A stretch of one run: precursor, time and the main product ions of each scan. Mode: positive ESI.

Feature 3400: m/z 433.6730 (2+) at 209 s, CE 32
- Big peaks: 110.0713
- Mid-size peaks: 70.0653 72.0807 84.0445 84.0808 209.1398 302.7899
- Small peaks: 88.0395 112.0861 130.0505 164.1188 237.1332 253.0962 418.2272

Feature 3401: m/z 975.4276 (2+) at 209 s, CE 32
- Big peaks: 975.4167
- Small peaks: 164.1189 209.1397 374.1441 602.2645 674.2521 799.8528 893.8983 926.3269 966.4130 966.9058 967.3966 1024.5210 1276.6110

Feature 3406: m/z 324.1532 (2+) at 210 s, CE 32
- Big peaks: 187.1079 433.2038
- Mid-size peaks: 70.0653 72.0809 84.0445 88.0396 102.0547 112.0871 127.0868 130.0509 142.0866 148.0606 241.1305 415.1947

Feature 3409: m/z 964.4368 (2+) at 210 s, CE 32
- Big peaks: 964.4285
- Mid-size peaks: 209.1397
- Small peaks: 164.1182 237.1343 253.0926 334.1506 352.1611 652.2689 955.4280 955.9205 956.4179 1024.5162 1276.6035 1691.7026

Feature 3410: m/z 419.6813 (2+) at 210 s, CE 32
- Big peaks: 419.6815
- Mid-size peaks: 84.0441 84.0813 102.0550 129.1024
- Small peaks: 110.0710 130.0496 147.0768 213.0858 240.1349 346.2086 411.1653 670.3104 816.3617

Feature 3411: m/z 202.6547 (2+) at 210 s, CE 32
- Big peaks: 112.1121 129.1387 192.1019
- Mid-size peaks: 85.0760 146.0966
- Small peaks: 58.0653 72.0809 84.0807 98.5937 120.0807 188.9998 193.1054 194.1416 347.2451

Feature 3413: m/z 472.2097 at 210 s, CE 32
- Big peaks: 110.0718
- Mid-size peaks: 84.0446 129.1042 302.7989 472.2076

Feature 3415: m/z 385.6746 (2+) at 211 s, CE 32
- Big peaks: 70.0652 116.0707 158.0926 175.1191 183.1129
- Mid-size peaks: 72.0809 112.0869 113.0707 115.0866 368.1921
- Small peaks: 211.1080 254.0872 297.1915 501.2431

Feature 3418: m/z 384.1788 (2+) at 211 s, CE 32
- Big peaks: 84.0447 86.0963 110.0711
- Mid-size peaks: 84.0809 118.8247 123.3789 129.1022 204.0861 408.4674 474.5816

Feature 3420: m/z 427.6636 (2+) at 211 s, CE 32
- Big peaks: 427.6634
- Mid-size peaks: 84.0450 84.0805 110.0713 296.1001 363.6317 419.1501
- Small peaks: 70.0647 73.8396 102.0544 236.1884 302.8014 396.6410 410.1604

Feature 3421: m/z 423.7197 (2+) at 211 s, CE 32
- Big peaks: 84.0443 88.0394 110.0717 136.0754 159.0766 414.7136 423.7184
- Mid-size peaks: 84.0809 86.0965 124.0401 129.1021 182.0823 358.1729 502.8922

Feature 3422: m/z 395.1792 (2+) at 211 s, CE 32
- Big peaks: 84.0444 110.0718
- Mid-size peaks: 84.0810 86.0964 108.1493 129.1016 130.0517 136.0761 215.9990

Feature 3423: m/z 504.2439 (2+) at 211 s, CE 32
- Big peaks: 110.0713
- Mid-size peaks: 70.0651 84.0445 84.0802 86.0963 136.0760 209.1391 294.2704 337.1035 398.5163 458.2217 498.5919 504.2379 580.4214

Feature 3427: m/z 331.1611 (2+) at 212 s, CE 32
- Big peaks: 84.0444 102.0551 183.1129
- Mid-size peaks: 70.0652 72.0811 112.0874 129.1029 130.0502 148.0601 304.1490 367.2069 397.1814 415.1948 496.2489

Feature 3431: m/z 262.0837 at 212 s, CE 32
- Big peaks: 218.0941
- Mid-size peaks: 262.0838

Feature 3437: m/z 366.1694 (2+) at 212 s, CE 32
- Big peaks: 84.0445 88.0394 130.0501 147.0767 200.1395
- Mid-size peaks: 86.0965 87.0554 101.0710 102.0551 138.0545 183.1135 211.1064 228.1345 243.1082

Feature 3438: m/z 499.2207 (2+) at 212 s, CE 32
- Big peaks: 86.0964 110.0713 200.1401
- Mid-size peaks: 84.0446 84.0805 88.0395 129.1025 155.1182 156.0775 183.1134 208.9916 228.1352 244.0903 770.3006

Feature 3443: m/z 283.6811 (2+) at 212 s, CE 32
- Big peaks: 84.0444 301.0589
- Mid-size peaks: 70.0653 86.0965 112.0871 233.4502 267.0018 268.9816 271.1408 286.0139 302.0595 340.6626 349.6703 350.6938

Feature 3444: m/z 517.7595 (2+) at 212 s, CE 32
- Big peaks: 130.0500 147.0765
- Mid-size peaks: 84.0444 84.0808 101.0710 129.0664 218.1132 888.4418
- Small peaks: 72.0808 102.0550 129.1019 240.0920 362.1685 490.2614

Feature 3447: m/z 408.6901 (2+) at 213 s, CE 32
- Big peaks: 113.0346
- Mid-size peaks: 129.1027 245.0798
- Small peaks: 57.8534 64.8788 84.0439 95.7006 110.0719 130.0502 136.0775 163.1000 302.7660

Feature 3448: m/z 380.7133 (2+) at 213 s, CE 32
- Big peaks: 86.0961 110.0721 129.1027 185.1650
- Mid-size peaks: 72.0811 84.0452 84.0812 93.3906 147.0769 322.5530

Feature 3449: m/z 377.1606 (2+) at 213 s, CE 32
- Big peaks: 86.0964 88.0394 200.1388 526.1834
- Mid-size peaks: 84.0439 87.0555 147.0759 155.1177 183.1119 211.1062 308.1304 360.1387 398.1276 649.2549

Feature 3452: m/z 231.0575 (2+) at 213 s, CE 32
- Big peaks: 75.0441 113.0346 168.9919 187.0023
- Mid-size peaks: 57.0337 73.0286 85.0284 110.9754 112.9917 150.9802 223.0036 225.0180 241.0132 243.0276

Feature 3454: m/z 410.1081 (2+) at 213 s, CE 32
- Big peaks: 75.0442 133.0496 215.0445 264.0512 337.0789 395.0504
- Mid-size peaks: 57.0338 85.0286 113.0346 168.9924 223.0014 263.0080 271.0597 301.0355

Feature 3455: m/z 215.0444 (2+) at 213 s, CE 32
- Big peaks: 116.0706
- Mid-size peaks: 72.0809 113.0345
- Small peaks: 57.0339 70.0656 73.0284 75.0447 85.0282 110.9754 112.9920 159.0310 168.9912 187.0017 243.0293

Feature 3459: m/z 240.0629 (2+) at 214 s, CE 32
- Big peaks: 60.0220 60.0278 75.0440 113.0350 150.9818 175.5617 225.0163 302.7926

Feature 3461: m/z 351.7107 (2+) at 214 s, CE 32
- Big peaks: 86.0965 129.1023 185.1649
- Mid-size peaks: 72.0809 84.0809 186.1236 213.1599 257.1609 344.1935 490.2622
- Small peaks: 186.1673 234.1081 419.2251 491.2644

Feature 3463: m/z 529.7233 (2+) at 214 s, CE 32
- Big peaks: 110.0715
- Mid-size peaks: 84.0448 84.0809 101.0712 129.1022 136.0747 284.1031 301.1284 355.1237 445.2410 474.5578 474.8901 642.8052 643.3029

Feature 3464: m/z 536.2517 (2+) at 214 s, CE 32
- Big peaks: 110.0714 536.2525
- Mid-size peaks: 253.0931 421.7167 422.2184 527.7411 590.3415 705.3677
- Small peaks: 84.0808 357.6697 462.2444 472.2047 527.2480 577.2742

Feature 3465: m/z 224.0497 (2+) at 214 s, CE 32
- Big peaks: 226.0435
- Small peaks: 208.0331 210.0132 228.0219

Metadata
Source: Homo sapiens
Mass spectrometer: Thermo Q Exactive HF-X Orbitrap
Preparation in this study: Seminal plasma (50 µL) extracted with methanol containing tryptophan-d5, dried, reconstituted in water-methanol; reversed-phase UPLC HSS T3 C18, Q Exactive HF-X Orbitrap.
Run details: clinical group: normal semen quality; material: seminal plasma; birth outcome: Not-live birth; seminal quality: NSQ
Dataset: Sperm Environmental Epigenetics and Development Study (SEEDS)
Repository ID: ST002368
